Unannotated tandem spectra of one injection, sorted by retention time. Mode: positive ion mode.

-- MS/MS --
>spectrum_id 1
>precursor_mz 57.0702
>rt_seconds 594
mass/charge	Relative
53.0026	1000

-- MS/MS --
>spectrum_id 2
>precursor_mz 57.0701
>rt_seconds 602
mass/charge	Relative
53.0026	1000

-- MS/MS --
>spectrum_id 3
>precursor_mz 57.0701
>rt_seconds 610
mass/charge	Relative
53.0026	1000

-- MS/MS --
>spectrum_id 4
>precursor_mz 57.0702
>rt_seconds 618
mass/charge	Relative
53.0026	1000

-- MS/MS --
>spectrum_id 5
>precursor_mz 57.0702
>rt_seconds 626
mass/charge	Relative
53.0026	1000

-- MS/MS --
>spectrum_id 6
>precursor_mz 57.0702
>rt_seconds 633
mass/charge	Relative
53.0026	1000

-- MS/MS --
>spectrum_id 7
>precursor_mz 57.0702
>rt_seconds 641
mass/charge	Relative
53.0024	1000

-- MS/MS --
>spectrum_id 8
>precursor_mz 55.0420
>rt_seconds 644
mass/charge	Relative
51.0233	37
53.0026	514
53.0389	1000
55.0420	936

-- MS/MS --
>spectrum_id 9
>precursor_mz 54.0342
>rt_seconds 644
mass/charge	Relative
52.0186	64
54.0342	1000

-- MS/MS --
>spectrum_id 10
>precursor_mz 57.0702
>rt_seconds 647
mass/charge	Relative
53.0026	1000

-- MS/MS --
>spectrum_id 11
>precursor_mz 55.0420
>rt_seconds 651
mass/charge	Relative
51.0233	37
53.0026	460
53.0389	1000
55.0420	955

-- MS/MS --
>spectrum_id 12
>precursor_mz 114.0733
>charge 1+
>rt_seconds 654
mass/charge	Relative
72.0808	57
72.9371	467
73.0468	260
86.0712	47
90.9477	306
91.0573	1000
108.9582	82

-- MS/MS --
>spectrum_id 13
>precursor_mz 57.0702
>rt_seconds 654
mass/charge	Relative
53.0026	1000

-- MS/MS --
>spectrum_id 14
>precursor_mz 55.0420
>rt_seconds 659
mass/charge	Relative
51.0233	55
53.0026	432
53.0389	861
55.0420	1000

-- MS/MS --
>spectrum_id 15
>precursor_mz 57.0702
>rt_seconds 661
mass/charge	Relative
53.0026	1000

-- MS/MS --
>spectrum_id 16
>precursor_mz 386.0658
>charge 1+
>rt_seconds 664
mass/charge	Relative
55.0546	39
72.0808	1000
180.1358	45
210.1461	71
225.9823	54
243.0087	102
386.0684	36

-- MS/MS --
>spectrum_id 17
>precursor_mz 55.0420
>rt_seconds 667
mass/charge	Relative
51.0233	49
53.0026	464
53.0389	997
55.0420	1000

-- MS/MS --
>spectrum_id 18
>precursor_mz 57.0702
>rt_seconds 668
mass/charge	Relative
53.0025	1000

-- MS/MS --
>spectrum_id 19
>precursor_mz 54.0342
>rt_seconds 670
mass/charge	Relative
52.0186	82
54.0342	1000

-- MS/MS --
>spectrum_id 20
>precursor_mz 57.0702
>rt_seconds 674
mass/charge	Relative
53.0025	1000

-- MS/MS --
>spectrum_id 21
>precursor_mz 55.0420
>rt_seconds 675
mass/charge	Relative
51.0233	44
53.0025	445
53.0389	840
55.0420	1000

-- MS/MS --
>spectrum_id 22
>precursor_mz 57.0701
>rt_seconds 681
mass/charge	Relative
53.0026	1000

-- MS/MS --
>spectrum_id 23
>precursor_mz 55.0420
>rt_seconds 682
mass/charge	Relative
53.0026	486
53.0389	911
55.0420	1000

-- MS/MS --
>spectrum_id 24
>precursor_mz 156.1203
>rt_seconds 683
mass/charge	Relative
72.9373	117
73.9375	86
77.0417	116
86.0964	103
90.9481	89
97.8653	60
105.0731	1000
113.9635	118
114.9657	149
131.9742	163
132.9771	61
133.1045	385
151.8985	66

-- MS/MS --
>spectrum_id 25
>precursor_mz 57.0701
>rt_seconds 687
mass/charge	Relative
53.0026	1000

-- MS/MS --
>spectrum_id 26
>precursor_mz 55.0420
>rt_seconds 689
mass/charge	Relative
51.0233	27
53.0026	395
53.0390	867
55.0420	1000

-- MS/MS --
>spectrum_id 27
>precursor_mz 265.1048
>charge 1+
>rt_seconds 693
mass/charge	Relative
71.0858	55
72.0808	135
120.0804	79
147.0172	65
159.9607	53
265.1044	1000

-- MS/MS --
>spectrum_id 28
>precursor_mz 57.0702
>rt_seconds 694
mass/charge	Relative
53.0027	1000

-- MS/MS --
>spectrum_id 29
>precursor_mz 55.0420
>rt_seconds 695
mass/charge	Relative
51.0233	44
53.0026	430
53.0389	773
55.0420	1000

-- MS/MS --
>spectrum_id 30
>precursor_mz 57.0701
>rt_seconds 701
mass/charge	Relative
53.0025	1000

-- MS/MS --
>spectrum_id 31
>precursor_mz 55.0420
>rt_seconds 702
mass/charge	Relative
51.0233	40
53.0025	441
53.0389	862
55.0420	1000

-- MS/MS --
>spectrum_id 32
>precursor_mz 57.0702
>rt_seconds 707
mass/charge	Relative
53.0026	1000

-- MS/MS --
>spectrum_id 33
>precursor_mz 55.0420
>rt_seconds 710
mass/charge	Relative
51.0233	37
53.0026	426
53.0389	746
55.0420	1000

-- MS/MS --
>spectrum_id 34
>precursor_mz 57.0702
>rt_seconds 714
mass/charge	Relative
53.0026	1000

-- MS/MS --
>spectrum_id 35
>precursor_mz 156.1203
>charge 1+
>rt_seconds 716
mass/charge	Relative
52.9270	44
58.0799	37
72.9371	92
77.0418	97
86.0964	50
90.9479	51
93.0364	91
105.0731	1000
113.9638	72
114.9657	45
132.9753	82
133.1043	399
150.9690	47

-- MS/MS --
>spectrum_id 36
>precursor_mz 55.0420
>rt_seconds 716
mass/charge	Relative
51.0233	31
53.0026	349
53.0389	789
55.0420	1000

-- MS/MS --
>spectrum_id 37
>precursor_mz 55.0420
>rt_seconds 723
mass/charge	Relative
51.0233	37
53.0025	396
53.0389	753
55.0420	1000

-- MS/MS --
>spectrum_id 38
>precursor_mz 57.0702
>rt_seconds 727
mass/charge	Relative
53.0026	1000

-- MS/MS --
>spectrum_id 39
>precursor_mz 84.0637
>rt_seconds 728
mass/charge	Relative
56.0499	1000

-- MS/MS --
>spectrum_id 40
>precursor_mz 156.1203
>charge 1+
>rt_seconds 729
mass/charge	Relative
56.0370	32
72.9371	52
77.0418	79
93.0366	36
105.0730	1000
113.9637	75
114.9642	96
120.9814	41
121.0668	48
123.0834	49
131.9733	56
132.9756	66
133.1043	433

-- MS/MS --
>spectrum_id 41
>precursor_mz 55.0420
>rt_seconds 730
mass/charge	Relative
51.0233	41
53.0026	419
53.0389	827
55.0420	1000

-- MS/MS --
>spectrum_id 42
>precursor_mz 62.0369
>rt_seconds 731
mass/charge	Relative
57.5076	40
62.0369	1000

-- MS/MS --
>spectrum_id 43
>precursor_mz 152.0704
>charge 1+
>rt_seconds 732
mass/charge	Relative
110.0601	853
124.0753	35
129.0209	47
134.0603	45
152.0710	1000

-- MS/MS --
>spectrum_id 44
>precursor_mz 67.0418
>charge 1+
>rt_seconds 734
mass/charge	Relative
53.0026	618
59.2406	386
65.0387	1000

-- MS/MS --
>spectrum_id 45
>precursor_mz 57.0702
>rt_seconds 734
mass/charge	Relative
53.0025	1000

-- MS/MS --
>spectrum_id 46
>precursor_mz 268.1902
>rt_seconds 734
mass/charge	Relative
54.9066	366
106.8616	418
114.0660	727
123.8533	488
136.0617	970
184.0729	663
250.1920	1000

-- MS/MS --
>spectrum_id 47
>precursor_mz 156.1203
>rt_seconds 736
mass/charge	Relative
90.0340	47
90.9474	31
93.0365	41
100.9966	97
105.0730	458
113.9641	31
114.9645	33
128.0075	1000
133.1044	207

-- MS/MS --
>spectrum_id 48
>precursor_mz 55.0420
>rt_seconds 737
mass/charge	Relative
51.0233	33
53.0026	339
53.0389	736
55.0420	1000

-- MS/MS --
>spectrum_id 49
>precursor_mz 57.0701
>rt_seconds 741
mass/charge	Relative
53.0026	1000

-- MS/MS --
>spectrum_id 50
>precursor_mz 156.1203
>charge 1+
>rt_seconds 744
mass/charge	Relative
72.9372	57
77.0416	115
90.9477	55
92.0806	48
93.0365	77
105.0730	1000
113.9637	127
114.9649	84
115.0940	36
128.0077	54
131.9740	99
132.9765	81
133.1042	418

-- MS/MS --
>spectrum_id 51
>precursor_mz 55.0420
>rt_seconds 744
mass/charge	Relative
51.0233	33
53.0025	286
53.0389	645
55.0420	1000

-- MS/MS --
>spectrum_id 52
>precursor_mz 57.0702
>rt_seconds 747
mass/charge	Relative
53.0025	1000

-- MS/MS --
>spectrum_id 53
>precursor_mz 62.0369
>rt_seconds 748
mass/charge	Relative
59.5214	75
62.0369	1000

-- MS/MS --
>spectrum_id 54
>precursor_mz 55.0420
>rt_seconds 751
mass/charge	Relative
51.0233	24
53.0026	334
53.0390	632
55.0420	1000

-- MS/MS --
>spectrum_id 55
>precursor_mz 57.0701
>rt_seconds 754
mass/charge	Relative
53.0025	1000

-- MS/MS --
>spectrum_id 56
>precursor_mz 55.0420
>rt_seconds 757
mass/charge	Relative
51.0234	20
53.0026	335
53.0389	615
55.0420	1000

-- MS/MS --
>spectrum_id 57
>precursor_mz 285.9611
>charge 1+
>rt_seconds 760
mass/charge	Relative
219.9930	76
221.9894	162
239.9556	1000
285.9615	303

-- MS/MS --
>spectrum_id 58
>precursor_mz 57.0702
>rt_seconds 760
mass/charge	Relative
53.0026	1000

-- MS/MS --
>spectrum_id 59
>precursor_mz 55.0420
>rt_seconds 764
mass/charge	Relative
51.0233	23
53.0025	333
53.0389	655
55.0420	1000

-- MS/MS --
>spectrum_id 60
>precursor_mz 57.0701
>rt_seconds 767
mass/charge	Relative
53.0026	1000

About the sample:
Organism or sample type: Homo sapiens
Method: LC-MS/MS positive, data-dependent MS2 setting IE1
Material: vaginal fluid
Project: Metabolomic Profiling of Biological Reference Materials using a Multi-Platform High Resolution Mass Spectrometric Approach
